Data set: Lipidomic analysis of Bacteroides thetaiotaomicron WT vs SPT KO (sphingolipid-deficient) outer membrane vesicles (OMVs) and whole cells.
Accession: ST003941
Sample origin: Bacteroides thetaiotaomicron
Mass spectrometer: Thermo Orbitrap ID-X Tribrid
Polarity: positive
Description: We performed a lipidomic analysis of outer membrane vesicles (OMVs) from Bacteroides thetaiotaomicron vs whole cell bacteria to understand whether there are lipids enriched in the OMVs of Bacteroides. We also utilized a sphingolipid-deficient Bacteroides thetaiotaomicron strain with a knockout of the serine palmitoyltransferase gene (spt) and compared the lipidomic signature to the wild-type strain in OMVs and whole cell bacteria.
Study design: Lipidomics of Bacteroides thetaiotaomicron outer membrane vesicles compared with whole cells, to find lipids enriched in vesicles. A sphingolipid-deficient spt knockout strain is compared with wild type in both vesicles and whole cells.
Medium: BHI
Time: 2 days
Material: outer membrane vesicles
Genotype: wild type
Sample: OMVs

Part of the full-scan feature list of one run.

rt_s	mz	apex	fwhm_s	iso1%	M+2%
248	405.156	8.8e4	5	-	-
248	410.311	6.5e4	3	-	-
248	352.306	1.3e5	4	22	-
248	286.209	1.2e5	7	-	-
248	329.170	9.7e4	7	-	-
248	595.538	8.4e4	4	40	-
248	413.123	7.7e4	7	-	-
248	406.293	6.9e4	3	-	-
248	396.332	6.8e4	4	-	-
248	930.425	6.8e4	2	90	-
249	267.195	3.6e5	6	-	-
249	371.241	2.7e5	2	-	-
249	307.188	2.3e5	7	16	-
249	391.141	1.5e5	6	23	-
249	454.338	7.2e4	2	-	-
249	383.174	6.8e4	7	-	-
249	517.081	6.6e4	7	-	-
249	498.364	6.4e4	2	-	-
249	475.093	6.2e4	8	-	-
249	330.300	5.8e4	2	-	-
249	386.209	5.7e4	2	-	-
249	469.277	1.4e5	2	28	-
249	414.285	1.3e5	2	21	-
249	355.179	9.3e4	7	20	-
249	489.109	5.8e4	7	-	-
249	542.390	5.8e4	2	-	-
249	453.111	5.3e4	5	-	-
249	593.067	5.1e4	4	-	-
249	370.332	3.0e5	3	24	-
249	249.185	1.6e5	7	21	-
249	310.261	6.7e4	4	-	-
250	502.338	2.3e5	2	34	-
250	327.253	1.2e5	3	-	-
250	367.246	8.3e4	4	-	-
250	298.238	6.5e4	7	-	-
250	316.285	6.4e4	3	-	-
250	268.199	6.2e4	5	-	-
250	300.290	3.1e5	4	20	-
250	546.364	2.3e5	2	20	-
250	273.206	1.8e5	2	19	-
250	693.339	1.6e5	2	69	-
250	498.400	1.5e5	3	31	-
250	358.332	1.3e5	5	-	-
250	814.521	1.1e5	2	-	-
250	453.369	8.6e4	2	-	-
250	678.443	7.1e4	2	-	-
250	297.204	5.5e4	2	-	-
251	590.390	1.5e5	2	36	-
251	634.416	1.2e5	2	27	-
251	670.538	1.1e5	2	-	-
251	516.259	7.9e4	2	-	-
251	343.188	6.6e4	3	-	-
251	819.477	5.1e4	2	-	-
251	369.125	2.0e5	2	21	-
251	237.149	1.0e5	3	-	-
251	315.193	1.0e5	2	-	-
251	377.267	6.3e4	3	-	-
252	790.589	1.6e5	4	41	-
252	344.316	6.4e4	5	-	-
253	371.222	1.1e5	2	-	-
253	269.248	9.1e4	3	18	-
253	320.256	6.5e4	3	-	-
253	277.214	5.2e4	2	-	-
253	452.870	1.5e5	9	11	82
253	456.864	5.7e4	8	-	-
253	281.295	2.8e5	2	18	-
253	291.253	1.4e5	2	-	-
253	329.211	1.2e5	3	22	-
253	704.516	7.9e4	2	37	-
253	748.542	5.1e4	2	62	-
254	335.279	3.6e5	2	16	-
254	484.384	2.7e5	2	23	-
254	322.272	2.6e5	3	24	-
254	528.411	2.3e5	3	32	-
254	440.358	2.2e5	3	22	-
254	572.437	1.7e5	3	30	-
254	352.306	1.7e5	2	24	-
254	314.305	1.6e5	8	22	-
254	396.332	1.6e5	2	15	-
254	616.463	1.3e5	3	38	-
254	660.489	9.7e4	2	50	-
254	296.295	9.0e4	5	-	-
254	379.306	8.1e4	2	-	-
254	241.216	5.9e4	3	-	-
254	282.279	3.2e5	2	17	-
254	443.178	1.6e5	2	17	-
254	501.121	1.5e5	3	23	-
254	451.144	1.3e5	3	22	-
254	736.357	1.2e5	3	75	-
254	591.064	1.1e5	3	21	-
254	460.294	9.2e4	2	-	-
254	605.079	8.3e4	4	-	-
254	380.337	8.0e4	2	-	-
254	527.130	7.9e4	3	27	-
254	577.107	7.5e4	3	26	-
254	667.050	6.5e4	4	24	-
254	585.047	6.2e4	3	-	-
254	569.108	6.1e4	4	-	-
254	599.062	5.7e4	3	-	-
254	487.231	5.6e4	2	-	-
